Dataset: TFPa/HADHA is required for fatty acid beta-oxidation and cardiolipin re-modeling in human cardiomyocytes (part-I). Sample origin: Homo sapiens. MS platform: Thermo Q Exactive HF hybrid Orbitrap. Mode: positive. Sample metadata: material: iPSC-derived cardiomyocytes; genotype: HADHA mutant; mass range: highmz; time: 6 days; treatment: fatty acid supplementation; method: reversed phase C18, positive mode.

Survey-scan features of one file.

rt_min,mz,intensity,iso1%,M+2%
5.68,1565.5994,5.7e4,-,-
5.69,1549.6058,9.6e4,-,-
5.69,1569.6295,8.4e4,-,-
5.70,1936.9055,1.3e5,-,-
5.70,1547.6275,8.6e4,-,-
5.70,1536.6252,7.6e4,-,-
5.70,1669.1594,6.5e4,-,-
5.70,1515.6144,5.2e4,-,-
5.70,1578.6396,4.5e4,-,-
5.71,1600.2222,4.0e5,-,-
5.71,1537.1272,4.0e5,-,-
5.71,1545.1033,3.3e5,-,-
5.71,1575.2045,2.6e5,-,-
5.71,1219.8030,2.5e5,51,-
5.71,1517.1019,1.9e5,-,-
5.71,1493.0842,1.9e5,-,-
5.71,1646.2063,1.6e5,94,92
5.71,1981.3643,1.5e5,82,57
5.71,1900.3744,1.3e5,-,-
5.71,1537.6440,1.3e5,-,-
5.71,1947.8965,1.2e5,75,61
5.71,1557.6283,1.2e5,-,-
5.71,1539.6180,1.2e5,65,79
5.71,1923.3938,1.2e5,155,82
5.71,1912.3920,1.1e5,99,-
5.71,1923.9013,1.1e5,160,-
5.71,1882.3772,1.1e5,57,-
5.71,1897.4042,1.1e5,-,-
5.71,1468.1061,1.1e5,86,-
5.71,1953.4012,1.0e5,-,-
5.71,1957.4104,1.0e5,-,-
5.71,1552.6241,1.0e5,95,83
5.71,1955.4110,9.9e4,-,-
5.71,1560.6003,9.8e4,-,-
5.71,1946.4116,9.7e4,104,-
5.71,1887.8912,9.5e4,94,73
5.71,1564.6214,9.5e4,98,-
5.71,1593.1173,8.9e4,-,-
5.71,1562.6229,8.3e4,-,-
5.71,1959.9128,8.1e4,108,105
5.71,1587.6249,7.9e4,-,-
5.71,1971.4145,7.7e4,-,-
5.71,1879.8897,7.6e4,-,-
5.71,1575.6292,7.0e4,-,-
5.71,1523.6113,6.4e4,-,-
5.71,1507.6160,6.0e4,-,-
5.71,1631.2141,6.0e4,-,-
5.72,1632.2346,4.3e5,94,100
5.72,1487.1247,3.7e5,-,-
5.72,1908.3904,1.5e5,-,-
5.72,1914.8902,1.4e5,-,-
5.72,1963.3546,1.3e5,107,-
5.72,1910.3942,1.2e5,-,-
5.72,1289.0854,1.2e5,-,-
5.72,1938.9176,1.2e5,-,-
5.72,1916.8977,1.2e5,124,-
5.72,1882.8826,1.1e5,34,73
5.72,1903.8894,1.1e5,-,-
5.72,1530.5981,1.1e5,-,-
5.72,1622.2010,1.1e5,-,-
5.72,1910.8928,1.0e5,90,-
5.72,1930.8972,9.7e4,-,-
5.72,1444.0774,9.5e4,95,-
5.72,1562.6477,8.1e4,-,-
5.72,1528.6250,8.0e4,-,-
5.72,1700.2593,7.7e4,110,-
5.73,1918.9027,1.4e5,-,-
5.73,1613.2252,1.2e5,-,-
5.73,1615.2073,1.2e5,-,-
5.73,1933.4049,1.2e5,94,92
5.73,1902.3841,1.1e5,85,94
5.73,1901.8870,1.0e5,-,-
5.73,1543.6117,9.8e4,120,-
5.73,1937.3971,8.1e4,140,-
5.73,1263.0715,4.3e4,-,-
5.74,1897.3670,1.4e5,-,-
5.74,1519.6128,1.1e5,-,-
5.74,1930.4039,1.1e5,-,-
5.74,1941.9008,1.0e5,120,-
5.74,1886.3823,7.5e4,139,-
5.74,1965.8967,7.2e4,-,-
5.74,1501.0751,2.6e5,-,-
5.74,1608.1213,1.4e5,102,-
5.74,1916.3992,1.2e5,121,-
5.74,1943.8982,1.2e5,-,-
5.74,1946.8862,9.8e4,-,-
5.74,1944.3948,9.0e4,-,-
5.74,1677.1821,8.2e4,-,-
5.74,1974.9259,7.0e4,-,-
5.74,1960.4037,6.9e4,-,-
5.74,1979.4209,6.6e4,-,-
5.74,1460.1091,5.3e4,-,-
5.75,1654.1981,3.0e5,109,63
5.75,1632.1283,1.6e5,-,-
5.75,1985.8992,9.4e4,-,-
5.75,1636.1491,8.9e4,94,-
5.75,1957.3992,8.0e4,112,-
5.76,1567.6176,8.0e4,-,-
5.76,1964.8992,7.7e4,-,-
5.76,1571.6171,7.2e4,-,-
5.76,1973.8921,6.8e4,-,-
5.76,1975.4017,6.7e4,95,93
5.76,1554.6117,5.9e4,206,-
5.77,1955.3856,9.1e4,-,-
5.77,1658.1428,8.0e4,65,-
5.77,1524.6209,4.2e4,-,-
5.78,1962.3986,7.9e4,100,-
5.78,1943.3927,7.6e4,-,-
5.78,1955.8984,7.5e4,119,-
5.78,1966.4059,7.4e4,92,-
5.78,1934.8910,7.3e4,-,-
5.78,1952.9031,7.2e4,-,-
5.78,1987.8943,6.7e4,105,72
5.78,1980.3901,6.0e4,113,-
5.78,1601.1161,5.7e4,-,-
5.78,1582.6018,4.9e4,102,105
5.78,1612.6279,4.8e4,-,-
5.78,1599.6352,4.2e4,-,-
5.78,1616.1093,4.0e5,123,-
5.78,1642.1338,1.7e5,102,55
5.78,1638.0926,1.6e5,108,63
5.78,1706.1557,1.4e5,115,58
5.78,1489.1443,1.4e5,-,-
5.78,1634.1377,1.4e5,79,-
5.78,1968.3958,9.4e4,74,-
5.78,1680.2175,9.3e4,104,-
5.78,1580.6257,8.2e4,81,-
5.78,1402.0608,8.2e4,98,-
5.78,1963.9081,7.9e4,-,-
5.78,1959.3940,7.3e4,-,-
5.78,1968.9022,7.1e4,120,-
5.78,1984.9030,6.5e4,-,-
5.78,1993.9035,6.3e4,70,-
5.78,1987.4062,5.9e4,109,-
5.78,1978.8938,5.6e4,-,-
5.78,1973.4016,5.4e4,-,-
5.78,1949.3772,5.3e4,-,-
5.78,1569.6189,5.2e4,95,-
5.78,1590.6058,4.9e4,126,-
5.78,1627.6196,4.2e4,143,-
5.78,1601.6318,4.1e4,-,-
5.78,1559.6011,3.6e4,-,-
5.79,1519.2169,4.3e5,30,-
5.79,1676.2613,2.8e5,125,69
5.79,1616.2047,2.8e5,71,40
5.79,1552.0917,2.8e5,95,-
5.79,1971.9059,8.9e4,71,-
5.79,1593.6117,7.5e4,-,-
5.79,1728.1373,6.1e4,108,-
5.79,1596.6144,5.3e4,-,-
5.79,1626.1318,5.2e4,71,-
5.79,1576.6164,5.1e4,-,-
5.79,1603.6184,5.0e4,-,-
5.79,1974.8982,4.5e4,131,-
5.80,1422.1267,3.0e5,82,37
5.80,1540.0785,8.0e4,105,-
5.80,1574.0871,7.2e4,91,88
5.80,1307.8146,6.9e4,-,-
5.80,1940.3877,6.3e4,-,-
5.80,1702.1960,6.0e4,77,-
5.80,1937.8829,5.9e4,-,-
5.80,1664.1164,5.7e4,99,-
5.80,1984.4072,5.7e4,98,104
5.80,1548.6134,5.4e4,-,-
5.80,1613.6250,5.3e4,-,-
5.80,1928.3742,5.2e4,-,-
5.80,1467.0806,4.2e4,-,-
5.80,1996.9129,4.2e4,-,-
5.80,1998.4026,3.9e4,-,-
5.80,1586.6197,3.8e4,-,-
5.80,1432.0891,3.8e4,-,-
5.81,1634.2441,3.5e5,101,53
5.81,1320.1167,2.4e5,91,35
5.81,1575.1937,2.4e5,48,-
5.81,1450.0558,2.0e5,100,-
5.81,1412.1430,1.8e5,84,47
5.81,1383.8500,1.2e5,66,35
5.81,1352.0449,8.8e4,87,-
5.81,1326.0696,8.6e4,85,-
5.81,1304.0861,8.1e4,73,-
5.81,1953.8896,8.1e4,-,-
5.81,1993.4132,7.8e4,-,-
5.81,1638.2076,7.3e4,71,-
5.81,1550.0814,7.3e4,92,-
5.81,1934.3819,6.7e4,-,-
5.81,1573.6214,6.7e4,-,-
5.81,1979.8900,6.5e4,94,-
5.81,1661.0861,6.3e4,-,-
5.81,1961.4061,6.2e4,-,-
5.81,1966.3790,5.8e4,140,-
5.81,1922.3832,5.7e4,-,-
5.81,1333.8316,5.7e4,-,-
5.81,1578.6150,5.5e4,74,-
5.81,1977.9098,5.5e4,-,-
5.81,1585.1281,5.4e4,-,-
5.81,1437.1051,5.1e4,-,-
5.81,1974.3954,4.8e4,-,-
5.81,1420.0772,4.7e4,-,-
5.81,1911.8803,4.4e4,-,-
5.81,1545.6082,4.2e4,-,-
5.81,1561.6108,3.9e4,-,-
5.82,1568.2291,2.6e5,94,29
5.82,1415.0051,1.5e5,88,-
5.82,1589.6180,4.9e4,-,-
5.82,1994.3743,3.8e4,-,-
5.83,1909.8684,5.3e4,-,-
5.83,1533.5991,4.2e4,100,-
5.84,1347.8865,8.0e4,129,57
5.84,1346.1308,2.2e5,84,44
5.84,1370.1317,1.9e5,87,48
5.84,1470.1208,1.8e5,-,-
5.84,1499.0623,1.1e5,71,-
5.84,1344.1157,8.5e4,90,-
5.84,1417.0105,8.5e4,-,-
5.84,1334.0935,8.4e4,88,-
5.84,1594.2374,5.9e4,-,-
5.84,1929.8774,5.5e4,-,-
5.84,1951.8680,5.4e4,-,-
5.84,1600.2166,5.2e4,-,-
5.84,1530.5899,5.1e4,-,-
5.84,1338.9738,4.9e4,94,-
5.84,1423.0338,4.9e4,-,-
5.84,1328.0771,4.4e4,-,-
5.84,1914.8608,4.4e4,-,-
5.84,1566.0860,2.5e5,100,-
5.84,1325.9024,2.1e5,94,41
5.84,1370.9586,1.6e5,104,55
5.84,1400.0480,1.5e5,94,-
5.84,1386.9724,1.1e5,93,-
5.84,1588.0808,9.5e4,125,71
5.84,1413.0019,8.9e4,108,-
5.84,1938.8945,5.4e4,109,-
5.84,1490.0497,4.6e4,94,-
5.84,1442.0225,4.5e4,-,-
5.84,1908.3662,4.4e4,-,-
5.84,1577.6054,3.7e4,-,-
5.85,1448.1402,3.6e5,83,36
5.85,1446.0923,2.7e5,83,-
5.85,1463.1250,2.3e5,44,-
5.85,1276.0530,2.2e5,71,36
5.85,1254.0702,1.5e5,79,42
5.85,1468.0754,1.2e5,77,-
5.85,1386.1255,1.0e5,83,-
5.85,1902.3558,5.8e4,-,-
5.85,1519.5943,5.6e4,-,-
5.85,1929.4002,4.3e4,-,-
5.85,1377.0278,4.3e4,-,-
5.85,1926.8678,3.8e4,-,-
5.86,1364.9892,3.3e5,91,48
5.86,1448.0428,2.4e5,103,-
5.86,1345.8331,1.8e5,82,-
5.86,1517.0662,1.3e5,-,-
5.86,1870.3718,7.8e4,112,-
5.86,1856.8640,6.9e4,145,-
5.86,1521.6009,6.3e4,-,-
5.86,1903.8672,5.9e4,91,-
5.86,1319.8202,5.2e4,-,-
5.86,1928.8713,4.5e4,-,-
5.86,1433.0109,3.8e4,-,-
5.86,1860.3635,8.5e4,131,-
5.86,1846.8606,8.3e4,138,-
5.86,1845.3562,7.5e4,103,-
5.86,1813.3432,7.3e4,112,-
5.86,1777.8297,6.7e4,-,-
5.86,1868.8516,6.4e4,-,-
5.86,1835.3507,6.4e4,159,-
5.86,1496.5803,6.3e4,84,76
5.86,1824.3474,6.3e4,131,-
5.86,1800.3480,5.5e4,-,-
5.86,1833.8545,5.3e4,-,-
5.86,1443.0225,4.0e4,-,-
5.87,1485.5859,1.1e5,62,52
5.87,1802.3403,1.1e5,-,-
5.87,1872.8580,1.1e5,-,-
5.87,1451.5746,1.0e5,91,-
5.87,1802.8432,9.9e4,-,-
5.87,1791.3443,9.8e4,115,-
5.87,1883.3726,9.7e4,-,-
5.87,1863.8744,9.2e4,-,-
5.87,1864.3784,7.9e4,-,-
5.87,1471.1007,7.4e4,-,-
5.87,1814.8435,7.3e4,121,-
5.87,1323.8502,7.0e4,-,-
5.87,1462.5658,6.6e4,83,-
5.87,1835.8508,6.4e4,157,-
5.87,1830.8700,5.8e4,-,-
5.87,1804.3513,5.4e4,-,-
5.87,1474.5830,5.2e4,83,-
5.88,1443.0969,1.6e5,33,-
5.88,1816.3543,1.4e5,80,40
5.88,1552.1816,1.3e5,60,-
5.88,1476.5766,1.2e5,71,42
5.88,1435.0981,9.8e4,86,-
5.88,1604.1624,9.8e4,-,-
5.88,1857.3707,9.4e4,102,-
5.88,1607.1764,8.8e4,-,-
5.88,1510.5885,8.5e4,82,-
5.88,1883.8646,7.8e4,-,-
5.88,1495.5983,5.0e4,-,-
5.88,1440.0759,4.6e4,-,-
5.88,1479.6076,4.1e4,-,-
5.89,1897.8795,8.6e4,141,-
5.89,1532.6038,8.1e4,-,-
5.89,1465.5861,7.4e4,-,-
5.90,1864.8638,8.3e4,196,-
5.90,1863.3668,8.0e4,-,-
5.90,1529.2006,2.9e5,-,-
5.90,1608.1996,2.5e5,-,-
5.90,1559.2086,2.0e5,-,-
5.90,1518.2662,2.0e5,114,37
5.90,1453.0770,1.6e5,-,-
5.90,1442.0959,1.6e5,-,-
5.90,1330.8626,1.6e5,55,-
5.90,1610.2141,1.6e5,-,-
5.90,1454.3091,1.5e5,84,-
5.90,1840.8641,1.5e5,143,-
5.90,1529.6170,1.5e5,-,-
5.90,1886.3827,1.4e5,114,-
5.90,1868.8789,1.3e5,-,-
5.90,1911.3841,1.3e5,-,-
5.90,1490.5943,1.2e5,86,-
5.90,1501.5959,1.2e5,98,-
5.90,1897.3756,1.1e5,-,-
5.90,1873.8680,9.0e4,128,-
5.90,1623.2725,7.8e4,-,-
5.90,1265.8410,7.0e4,-,-
5.91,1558.1289,2.5e5,-,-
5.91,1880.3771,2.4e5,57,-
5.91,1880.8824,2.2e5,76,65
5.91,1910.4037,1.7e5,-,-
5.91,1468.1195,1.7e5,76,-
5.91,1579.1848,1.4e5,-,-
5.91,1869.3771,1.3e5,-,-
5.91,1526.5922,1.3e5,-,-
5.91,1504.6093,1.2e5,-,-
5.91,1676.2553,1.1e5,151,-
5.91,1352.8428,1.1e5,38,-
5.91,1933.3926,9.1e4,-,-
5.91,1545.2843,6.9e4,-,-
5.91,1372.9077,3.4e4,-,-
5.92,1512.5949,8.8e4,-,-
5.93,1519.1283,3.4e5,-,-
5.93,1891.3774,3.3e5,100,62
5.93,1890.8777,3.2e5,105,82
5.93,1504.3298,2.5e5,99,-
5.93,1902.8825,2.3e5,95,93
5.93,1495.1194,1.8e5,-,-
5.93,1889.3926,1.5e5,134,-
5.93,1869.8854,1.1e5,103,94
5.93,1556.6233,9.0e4,-,-
5.93,1936.9129,8.5e4,-,-
5.93,1489.1980,3.5e5,-,-
5.93,1486.1143,3.2e5,-,-
5.93,1879.8836,3.0e5,-,-
5.93,1868.3828,2.0e5,-,-
5.93,1329.8621,1.7e5,-,-
5.93,1923.9106,1.7e5,-,-
5.93,1620.1532,1.7e5,-,-
5.93,1915.8865,1.6e5,122,-
5.93,1920.3907,1.6e5,148,-
5.93,1912.3682,1.4e5,95,-
5.93,1884.8959,1.4e5,82,-
5.93,1519.6071,1.3e5,247,-
5.93,1351.8433,1.1e5,-,-
5.93,1882.3797,1.1e5,104,-
5.93,1530.6224,9.4e4,144,-
5.93,1514.5893,9.3e4,116,-
5.94,1516.6001,1.3e5,65,-
5.94,1527.5993,1.0e5,114,-
5.94,1521.8939,7.2e4,110,-
5.94,1873.3863,3.8e4,-,-
5.95,1927.9165,2.4e5,80,-
5.95,1933.4082,2.2e5,68,-
5.95,1937.9130,1.8e5,-,-
5.95,1911.4119,1.7e5,117,-
5.95,1931.9112,1.7e5,-,-
5.95,1902.3896,1.6e5,137,-
5.95,1933.9077,1.6e5,112,-
5.95,1918.9151,1.6e5,134,-
5.95,1939.9309,1.6e5,-,-
5.95,1928.4234,1.6e5,121,-
5.95,1475.1347,6.9e4,-,-
5.96,1570.1234,3.5e5,124,-
5.96,1628.2483,2.2e5,-,-
5.96,1936.4224,1.8e5,83,106
5.96,1931.4260,1.8e5,85,-
5.96,1537.6404,1.8e5,64,-
5.96,1924.9248,1.5e5,-,-
5.96,1925.9047,1.4e5,134,-
5.96,1902.4252,1.4e5,-,-
5.96,1551.6536,1.4e5,-,-
5.96,1948.9140,1.3e5,-,-
5.96,1946.9118,1.2e5,-,-
5.96,1899.8991,1.2e5,142,-
5.96,1951.9304,1.2e5,-,-
5.96,1540.6047,9.7e4,130,-
5.96,1543.6372,9.3e4,143,-
5.96,1521.6221,8.8e4,-,-
5.96,1507.6117,7.7e4,136,-
5.97,1561.2078,3.2e5,-,-
